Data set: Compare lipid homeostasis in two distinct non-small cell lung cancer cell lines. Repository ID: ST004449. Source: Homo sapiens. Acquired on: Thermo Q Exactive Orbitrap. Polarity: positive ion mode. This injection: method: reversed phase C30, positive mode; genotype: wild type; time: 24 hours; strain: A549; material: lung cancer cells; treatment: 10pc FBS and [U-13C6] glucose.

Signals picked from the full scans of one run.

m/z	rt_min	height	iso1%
577.949	29.13	2.3e5	-
615.488	29.13	2.1e5	-
770.717	29.13	2.0e5	-
773.732	29.15	2.1e5	-
998.921	29.16	2.3e5	-
722.527	29.16	2.3e5	-
609.593	29.16	2.2e5	-
539.312	29.16	2.0e5	-
401.352	29.18	4.1e5	-
401.324	29.18	3.5e5	-
600.433	29.18	2.0e5	-
283.175	29.18	1.9e5	-
1044.955	29.19	2.5e5	-
269.259	29.21	2.2e5	-
551.241	29.21	2.2e5	-
646.632	29.22	4.0e5	-
830.771	29.23	2.6e5	-
694.496	29.23	2.0e5	-
388.220	29.25	2.0e5	-
457.241	29.26	2.3e5	-
273.097	29.26	2.2e5	-
695.694	29.26	1.9e5	-
420.347	29.28	4.6e5	-
461.290	29.28	4.6e5	-
756.698	29.28	3.7e5	-
519.405	29.28	3.4e5	53
789.612	29.28	2.8e5	-
724.730	29.28	2.8e5	-
1247.165	29.28	2.2e5	-
881.661	29.28	2.1e5	-
697.589	29.28	2.1e5	-
799.738	29.28	2.1e5	-
743.721	29.28	2.0e5	-
447.347	29.29	3.4e5	-
674.505	29.29	2.2e5	-
492.405	29.30	2.4e5	-
326.313	29.30	2.0e5	-
436.269	29.30	1.9e5	-
232.097	29.30	1.9e5	-
715.634	29.33	2.8e5	-
593.569	29.33	2.2e5	-
466.379	29.33	1.9e5	-
441.297	29.35	2.8e5	-
709.613	29.35	2.5e5	-
408.286	29.35	2.2e5	-
625.589	29.36	1.1e6	-
817.721	29.36	2.7e5	-
525.470	29.36	2.5e5	-
922.704	29.36	2.4e5	-
722.525	29.36	2.2e5	-
613.567	29.36	1.9e5	-
390.068	29.36	1.9e5	-
385.329	29.37	6.1e5	-
720.511	29.37	2.8e5	-
776.685	29.37	2.6e5	-
791.735	29.37	2.4e5	-
664.510	29.37	2.0e5	-
723.709	29.39	2.7e5	-
732.547	29.40	2.3e5	-
786.744	29.42	2.6e5	-
755.742	29.43	2.2e5	-
1247.166	29.45	2.7e5	-
466.379	29.45	2.1e5	-
356.228	29.46	3.4e5	-
635.489	29.46	2.2e5	-
919.881	29.46	2.0e5	-
341.305	29.47	3.1e5	-
859.685	29.47	2.6e5	-
513.304	29.49	7.2e5	-
668.663	29.49	6.9e5	-
283.263	29.49	6.3e5	-
941.854	29.49	3.5e5	-
284.295	29.49	3.2e5	-
402.357	29.49	2.3e5	-
1041.927	29.49	2.3e5	-
773.691	29.49	2.2e5	-
815.779	29.49	2.1e5	-
297.082	29.49	2.1e5	-
677.692	29.49	2.1e5	-
851.621	29.49	2.0e5	-
555.251	29.49	1.9e5	-
539.312	29.50	2.1e5	-
232.097	29.50	2.0e5	-
673.529	29.52	2.7e5	-
437.345	29.52	2.2e5	-
496.278	29.52	2.0e5	-
723.708	29.53	2.1e5	-
710.517	29.54	2.8e5	-
816.718	29.57	2.9e5	-
694.497	29.57	2.3e5	-
674.591	29.57	2.2e5	-
551.241	29.57	2.1e5	-
672.526	29.59	5.3e5	-
952.889	29.59	3.3e5	-
651.641	29.59	2.9e5	-
439.212	29.59	2.0e5	-
557.445	29.59	1.9e5	-
814.722	29.59	1.9e5	-
680.639	29.60	5.4e5	-
609.593	29.60	2.8e5	-
724.730	29.60	2.6e5	-
1008.964	29.60	1.9e5	-
546.285	29.62	1.3e6	-
1014.914	29.62	4.6e5	-
801.727	29.62	2.8e5	-
490.384	29.62	2.7e5	-
629.561	29.62	2.5e5	-
370.351	29.62	2.4e5	-
763.704	29.62	2.2e5	-
1252.143	29.62	2.2e5	-
655.577	29.62	1.9e5	-
987.888	29.63	4.7e5	-
1312.192	29.63	2.2e5	-
722.526	29.63	2.1e5	-
919.881	29.64	2.6e5	-
730.572	29.72	4.0e5	-
615.488	29.72	2.0e5	-
355.288	29.73	4.2e5	-
795.708	29.73	2.6e5	-
498.285	29.74	2.2e5	-
1021.832	29.74	2.0e5	-
770.715	29.77	2.9e5	-
709.613	29.77	2.0e5	-
387.345	29.77	2.0e5	-
284.266	29.79	1.9e5	-
679.670	29.80	2.5e5	-
674.591	29.84	2.5e5	-
664.644	29.86	9.4e5	-
710.685	29.86	6.1e5	-
548.427	29.86	3.4e5	-
421.299	29.86	2.6e5	-
674.506	29.87	2.7e5	-
349.237	29.87	2.1e5	-
210.204	29.88	2.5e5	-
470.332	29.88	2.1e5	-
510.477	29.90	2.0e5	-
478.388	29.91	5.0e5	-
786.709	29.91	2.3e5	-
769.718	29.93	2.3e5	-
758.677	29.94	9.7e5	-
797.723	29.94	3.3e5	-
498.400	29.94	3.1e5	-
716.692	29.94	2.8e5	-
764.678	29.94	2.3e5	-
847.654	29.94	2.2e5	-
998.922	29.94	2.2e5	-
415.331	29.94	2.2e5	-
241.227	29.94	2.0e5	-
438.227	29.96	8.8e5	-
400.321	29.96	8.8e5	-
671.609	29.96	8.3e5	-
614.484	29.96	4.4e5	-
772.728	29.96	4.2e5	-
509.475	29.96	3.8e5	-
635.489	29.96	3.2e5	-
802.703	29.96	2.4e5	-
1311.189	29.96	2.4e5	-
677.693	29.96	2.3e5	-
404.244	29.96	2.2e5	-
239.149	29.96	2.1e5	-
433.343	29.96	2.1e5	-
679.636	29.97	1.1e6	-
715.634	29.97	3.4e5	-
962.735	29.97	2.7e5	-
1026.955	29.97	2.4e5	-
732.547	29.97	1.9e5	-
724.729	29.98	2.1e5	-
479.392	29.98	2.0e5	-
606.468	30.00	2.9e5	57
813.716	30.00	2.8e5	-
697.588	30.01	2.4e5	-
919.880	30.01	2.4e5	-
723.530	30.01	2.2e5	-
309.227	30.03	3.0e5	-
777.720	30.03	2.8e5	-
490.384	30.04	2.0e5	-
587.551	30.05	3.9e5	-
434.275	30.05	3.9e5	-
773.692	30.05	2.5e5	-
938.698	30.05	2.3e5	-
312.253	30.05	2.2e5	-
755.742	30.08	3.1e5	-
421.322	30.10	3.3e5	-
461.194	30.10	2.6e5	-
720.511	30.10	2.0e5	-
1252.143	30.10	1.9e5	-
1021.831	30.11	2.4e5	-
710.517	30.11	2.2e5	-
283.175	30.13	1.9e5	-
577.950	30.14	2.2e5	-
859.685	30.15	3.1e5	-
897.655	30.15	2.4e5	-
718.645	30.15	2.0e5	-
665.461	30.17	3.3e5	-
519.405	30.17	2.7e5	-
384.274	30.18	2.3e5	-
440.358	30.18	2.2e5	-
1312.194	30.20	2.2e5	-
629.561	30.20	2.1e5	-
315.253	30.20	2.1e5	-
689.638	30.21	8.0e5	21
904.693	30.21	4.5e5	-
773.731	30.21	3.6e5	-
279.159	30.21	3.4e5	-
297.082	30.21	3.3e5	-
372.319	30.22	3.1e5	-
539.312	30.22	2.6e5	-
772.693	30.22	2.4e5	-
272.201	30.22	2.2e5	-
712.642	30.22	2.0e5	-
498.471	30.25	5.3e5	-
422.253	30.25	3.2e5	-
548.427	30.25	3.2e5	-
496.277	30.25	2.1e5	-
443.183	30.25	1.9e5	-
672.490	30.27	2.0e5	-
1057.967	30.27	1.9e5	-
493.478	30.28	1.9e5	-
716.692	30.31	3.1e5	-
786.744	30.31	2.8e5	-
327.078	30.31	2.6e5	-
408.285	30.31	2.2e5	-
677.693	30.31	2.1e5	-
548.928	30.31	2.1e5	-
905.698	30.31	2.1e5	-
791.735	30.31	2.0e5	-
338.175	30.31	1.9e5	-
776.685	30.32	3.1e5	-
389.382	30.32	2.0e5	-
606.468	30.34	2.4e5	99
577.949	30.34	2.2e5	-
565.537	30.34	2.1e5	-
1008.963	30.34	2.1e5	-
709.613	30.34	2.0e5	-
711.640	30.35	4.1e5	-
724.730	30.35	2.8e5	-
695.694	30.35	2.5e5	-
223.064	30.35	2.5e5	-
802.703	30.35	2.3e5	-
697.588	30.35	2.2e5	-
424.212	30.35	2.1e5	-
710.517	30.35	2.0e5	-
479.392	30.35	1.9e5	-
755.742	30.37	2.0e5	-
492.405	30.38	2.2e5	-
694.496	30.38	2.1e5	-
388.219	30.39	2.2e5	-
757.698	30.39	2.0e5	-
259.190	30.39	2.0e5	-
421.201	30.41	5.1e5	29
490.384	30.41	2.3e5	-
966.868	30.42	4.9e5	-
716.639	30.42	2.1e5	-
519.405	30.44	3.1e5	-
593.569	30.44	2.0e5	-
1020.779	30.44	2.0e5	-
1044.955	30.45	3.1e5	-
404.352	30.47	2.8e5	-
789.613	30.48	2.5e5	-
1246.163	30.48	2.4e5	-
363.253	30.49	3.6e5	-
402.357	30.49	2.9e5	-
770.716	30.49	2.6e5	-
815.779	30.49	2.4e5	-
1312.192	30.49	2.3e5	-
802.703	30.49	2.2e5	-
283.282	30.49	2.0e5	-
420.296	30.51	7.3e5	26
734.667	30.51	7.2e5	-
781.692	30.51	2.3e5	-
233.111	30.51	2.2e5	-
452.243	30.51	2.1e5	-
938.699	30.52	2.1e5	-
326.313	30.54	2.2e5	-
786.709	30.54	1.9e5	-
331.217	30.54	1.9e5	-
715.660	30.55	8.3e5	-
1247.165	30.55	1.9e5	-
709.613	30.56	2.4e5	-
777.720	30.56	2.2e5	-
716.602	30.56	2.1e5	-
1057.967	30.58	2.7e5	-
283.175	30.58	1.9e5	-
740.728	30.59	2.1e5	-
577.950	30.61	2.5e5	-
712.642	30.61	2.0e5	-
391.284	30.62	1.3e6	-
287.215	30.62	3.8e5	-
519.405	30.62	3.0e5	-
442.301	30.62	1.9e5	-
282.279	30.63	8.7e5	-
225.196	30.63	6.4e5	-
770.716	30.63	2.2e5	-
732.546	30.63	2.1e5	-
739.746	30.63	2.0e5	-
763.704	30.65	2.4e5	-
764.678	30.65	2.3e5	-
466.380	30.65	2.0e5	-
643.577	30.65	1.9e5	-
232.097	30.65	1.9e5	-
467.262	30.66	2.3e5	-
651.667	30.66	2.3e5	-
396.420	30.66	2.2e5	-
791.735	30.68	2.4e5	-
326.262	30.68	2.1e5	-
716.692	30.71	2.6e5	-
919.881	30.71	2.5e5	-
697.588	30.71	2.2e5	-
490.384	30.71	2.1e5	-
1312.194	30.72	2.4e5	-
519.907	30.73	2.3e5	-
1007.864	30.73	2.1e5	-
384.295	30.78	4.1e5	-
613.567	30.78	2.7e5	-
851.619	30.78	2.0e5	-
673.588	30.79	4.6e5	-
495.274	30.79	4.0e5	-
565.537	30.79	2.3e5	-
492.332	30.79	2.2e5	-
458.296	30.79	1.9e5	-
415.332	30.79	1.9e5	-
606.468	30.81	2.7e5	72
479.320	30.81	2.5e5	-
635.489	30.82	2.2e5	-
439.211	30.82	2.2e5	-
1026.955	30.82	2.2e5	-
998.923	30.82	2.1e5	-
711.688	30.82	2.0e5	-
498.285	30.82	2.0e5	-
368.389	30.83	2.9e5	-
1014.949	30.83	2.7e5	-
554.348	30.83	2.5e5	-
755.742	30.83	2.4e5	-
750.689	30.85	3.0e5	-
757.697	30.85	2.3e5	-
815.779	30.85	2.0e5	-
922.704	30.86	3.2e5	-
404.244	30.86	2.8e5	-
695.694	30.86	2.2e5	-
817.721	30.86	2.1e5	-
709.613	30.86	2.0e5	-
283.282	30.86	1.9e5	-
897.654	30.88	2.8e5	-
1016.923	30.88	2.4e5	-
330.163	30.88	2.3e5	-
740.727	30.89	2.9e5	-
724.730	30.89	2.7e5	69
831.775	30.90	2.1e5	-
424.211	30.92	2.0e5	-
1311.189	30.95	2.8e5	81
430.389	30.95	1.9e5	-
722.527	30.96	2.5e5	-
706.494	30.96	1.9e5	-
646.630	30.97	3.9e5	-
763.704	30.97	2.0e5	-
606.468	30.99	3.3e5	-
479.392	30.99	2.0e5	-
772.693	30.99	2.0e5	-
799.738	30.99	2.0e5	-
736.543	31.00	2.3e5	-
531.408	31.02	2.8e5	-
1057.968	31.02	2.5e5	-
548.928	31.02	2.3e5	-
705.633	31.03	9.3e5	-
643.604	31.05	3.6e5	-
492.405	31.05	2.5e5	-
922.703	31.05	2.5e5	-
431.111	31.05	2.1e5	-
315.253	31.05	2.0e5	-
791.735	31.05	2.0e5	-
371.315	31.06	1.2e6	-
639.631	31.06	5.6e5	-
450.358	31.06	3.6e5	-
786.744	31.06	2.8e5	-
786.709	31.06	2.3e5	-
444.280	31.06	2.0e5	-
498.364	31.06	1.9e5	-
658.623	31.07	8.0e5	-
577.949	31.07	2.5e5	-
757.698	31.07	2.1e5	-
256.246	31.09	3.5e5	-
816.719	31.09	3.2e5	-
1021.832	31.09	2.9e5	-
404.244	31.09	2.6e5	-
606.970	31.09	2.1e5	-
710.516	31.10	2.2e5	-
642.602	31.12	8.8e5	-
392.264	31.12	5.5e5	-
497.439	31.12	2.5e5	-
325.310	31.13	9.5e5	-
371.204	31.13	6.5e5	-
859.685	31.13	2.2e5	-
421.299	31.13	2.2e5	-
905.698	31.16	2.7e5	-
672.490	31.16	2.5e5	-
437.345	31.16	2.4e5	-
651.640	31.19	2.1e5	-
1007.864	31.19	1.9e5	-
801.727	31.20	3.2e5	-
1020.779	31.20	2.3e5	-
